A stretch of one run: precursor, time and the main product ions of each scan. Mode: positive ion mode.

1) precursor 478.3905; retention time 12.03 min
m/z|Height
59.061|4
84.081|4
88.108|29
88.111|46
88.115|54
88.120|21
324.957|4
478.385|50
478.394|100

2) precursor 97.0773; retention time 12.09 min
m/z|Height
54.893|3
55.061|3
56.053|6
69.084|3
97.074|72
97.077|100
97.080|60

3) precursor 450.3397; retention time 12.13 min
m/z|Height
59.065|29
60.064|8
145.122|4
242.068|4
450.335|79
450.341|100

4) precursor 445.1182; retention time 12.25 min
m/z|Height
59.065|100
341.015|39
400.944|39
428.373|39
428.379|80
429.079|39

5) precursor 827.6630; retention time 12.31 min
m/z|Height
184.072|13
798.633|13
827.656|100
827.668|94

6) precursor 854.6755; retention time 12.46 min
m/z|Height
791.519|19
796.587|43
796.595|62
796.603|100
796.615|87
796.623|94
796.631|94
796.651|25
854.665|75
854.673|86

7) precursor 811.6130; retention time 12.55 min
m/z|Height
752.555|9
752.571|9
753.548|9
811.604|100
811.612|78
811.620|70

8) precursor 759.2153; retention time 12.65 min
m/z|Height
759.185|17
759.213|38
759.232|49
759.240|33
759.427|5
759.458|11
759.516|5
759.551|11
759.594|39
759.606|61
759.618|55
759.625|100
759.637|61
759.645|67
759.657|49
759.664|33
759.676|22

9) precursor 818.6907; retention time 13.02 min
m/z|Height
760.612|28
760.624|64
760.632|71
760.640|78
760.647|71
760.667|57
811.653|28
811.661|35
811.669|35
811.681|42
818.684|100
818.692|94
818.700|64

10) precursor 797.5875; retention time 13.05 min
m/z|Height
184.075|6
797.580|100
797.592|77

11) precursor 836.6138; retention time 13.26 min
m/z|Height
778.549|5
816.641|3
836.611|100
836.619|72

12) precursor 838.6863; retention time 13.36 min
m/z|Height
184.066|3
838.679|100
838.687|85

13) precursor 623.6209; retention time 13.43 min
m/z|Height
59.062|11
623.615|100
623.626|78

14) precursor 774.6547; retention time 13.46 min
m/z|Height
184.069|15
184.074|10
712.871|5
774.648|83
774.656|100

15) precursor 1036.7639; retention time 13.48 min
m/z|Height
89.062|5
442.814|5
976.800|5
976.911|5
992.820|5
993.038|5
1001.801|5
1003.766|5
1036.754|100
1036.763|57

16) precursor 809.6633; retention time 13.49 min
m/z|Height
186.224|5
629.589|10
647.602|10
791.661|26
809.663|100
809.675|64

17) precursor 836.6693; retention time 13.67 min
m/z|Height
826.705|8
836.659|100
836.667|95
836.675|83

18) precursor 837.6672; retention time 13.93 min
m/z|Height
837.397|6
837.524|6
837.548|10
837.560|13
837.569|13
837.581|33
837.593|16
837.605|19
837.614|13
837.626|43
837.655|100
837.663|57
837.675|78
837.683|74
837.695|37
837.704|24
837.712|16
837.728|10
838.141|6

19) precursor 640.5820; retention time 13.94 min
m/z|Height
341.316|13
605.519|20
605.537|20
605.547|20
640.578|100
640.589|81

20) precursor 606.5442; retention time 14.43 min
m/z|Height
140.064|5
547.933|5
548.373|5
606.535|61
606.546|78
606.553|100

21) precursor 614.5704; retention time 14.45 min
m/z|Height
313.272|25
341.300|30
579.510|40
579.521|54
579.531|85
579.538|90
579.548|80
614.565|70
614.572|80
614.579|100

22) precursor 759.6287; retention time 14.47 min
m/z|Height
618.607|12
741.599|8
759.618|91
759.626|100
759.634|87

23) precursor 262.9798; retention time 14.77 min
m/z|Height
67.065|5
104.987|15
104.992|30
104.995|30
132.136|20
132.139|15
262.979|100

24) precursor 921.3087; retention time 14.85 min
m/z|Height
921.247|14
921.286|41
921.294|100
921.303|77
921.311|54
921.324|45
921.337|27
921.346|27
921.530|14
921.625|18
921.667|22
921.680|41
921.693|41
921.702|27
921.732|41
921.745|31
921.762|27
921.783|31

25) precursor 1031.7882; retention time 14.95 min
m/z|Height
59.062|3
1031.774|100
1031.797|71

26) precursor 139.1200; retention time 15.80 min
m/z|Height
56.055|5
77.040|5
79.058|5
91.054|5
95.053|5
95.060|5
97.037|5
97.072|16
97.075|21
97.080|10
97.084|10
98.057|5
105.066|5
110.083|5
139.121|100
139.124|79

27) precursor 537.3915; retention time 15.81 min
m/z|Height
281.046|9
520.136|11
537.384|100
537.391|79
537.397|79

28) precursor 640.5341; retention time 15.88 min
m/z|Height
214.259|5
638.505|10
640.535|100

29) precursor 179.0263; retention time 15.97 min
m/z|Height
120.972|38
120.975|46
120.979|31
120.986|31
138.000|77
138.006|46
162.004|31
179.022|38
179.028|100

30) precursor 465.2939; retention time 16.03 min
m/z|Height
301.138|22
405.237|22
432.084|22
448.101|28
448.110|39
465.293|95
465.299|100

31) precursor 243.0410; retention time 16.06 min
m/z|Height
113.057|17
124.970|13
141.999|35
165.996|22
182.995|9
183.014|17
183.018|39
183.024|43
183.030|30
183.979|9
184.985|9
184.990|13
187.147|13
201.134|9
243.043|100

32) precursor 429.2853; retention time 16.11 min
m/z|Height
59.061|22
88.120|13
429.281|100

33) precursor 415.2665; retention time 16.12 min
m/z|Height
415.106|15
415.175|10
415.201|15
415.207|20
415.218|15
415.230|15
415.241|15
415.262|65
415.270|100
415.276|45
415.282|40
415.305|15
415.310|20

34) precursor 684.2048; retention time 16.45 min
m/z|Height
139.149|6
667.514|11
684.200|100
684.215|94

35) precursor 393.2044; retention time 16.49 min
m/z|Height
114.137|11
149.021|11
150.022|18
150.027|18
151.020|18
168.037|11
262.146|11
281.167|18
393.203|100

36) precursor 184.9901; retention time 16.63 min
m/z|Height
58.072|39
84.083|100
84.087|61
124.957|39
142.946|39
142.967|39
142.980|39
157.098|39
170.093|61
184.990|100

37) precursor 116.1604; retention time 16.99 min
m/z|Height
72.085|5
74.098|100

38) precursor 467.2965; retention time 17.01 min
m/z|Height
183.016|9
409.229|16
450.117|9
467.292|100
467.301|71

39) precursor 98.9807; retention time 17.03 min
m/z|Height
54.987|21
56.055|7
56.976|7
57.051|7
58.040|7
58.064|7
58.070|14
71.051|14
80.977|7
80.983|7
98.979|100

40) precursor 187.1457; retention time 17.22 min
m/z|Height
60.082|12
88.024|25
104.989|25
127.952|25
127.959|50
145.105|12
169.966|100
169.973|50

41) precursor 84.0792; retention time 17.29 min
m/z|Height
84.051|17
84.078|89
84.082|100

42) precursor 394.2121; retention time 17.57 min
m/z|Height
116.139|15
151.029|15
209.118|22
359.291|22
377.321|26
394.209|78
394.217|100

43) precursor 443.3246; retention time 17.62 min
m/z|Height
59.063|10
443.329|100

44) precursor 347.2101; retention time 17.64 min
m/z|Height
59.062|23
177.009|15
289.210|15
302.948|15
347.209|77
347.214|100

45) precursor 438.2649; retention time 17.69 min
m/z|Height
181.024|16
239.146|11
378.120|11
378.199|11
380.197|11
438.262|100

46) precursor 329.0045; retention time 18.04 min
m/z|Height
98.984|17
174.992|24
176.987|14
176.990|17
250.999|24
252.991|24
252.995|28
329.004|100

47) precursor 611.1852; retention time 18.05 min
m/z|Height
166.916|5
221.074|5
306.850|5
355.061|5
356.066|17
356.076|11
380.851|5
380.873|5
385.958|5
424.869|5
425.852|5
430.075|5
486.803|5
486.843|5
486.881|5
602.405|5
609.301|5
611.193|100

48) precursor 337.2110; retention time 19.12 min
m/z|Height
58.890|10
59.062|30
59.067|35
216.957|5
320.080|10
337.212|100

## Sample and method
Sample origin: Homo sapiens
Preparation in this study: Plasma lipid extraction; UPLC (ACQUITY H-Class) coupled to TripleTOF 5600 mass spectrometer.
Material: plasma
Clinical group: cervical cancer
Data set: Comparable plasma lipid changes in patients with high-grade cervical intraepithelial neoplasia and patients with cervical cancer
Keywords: Cervical cancer, Lipid metabolism
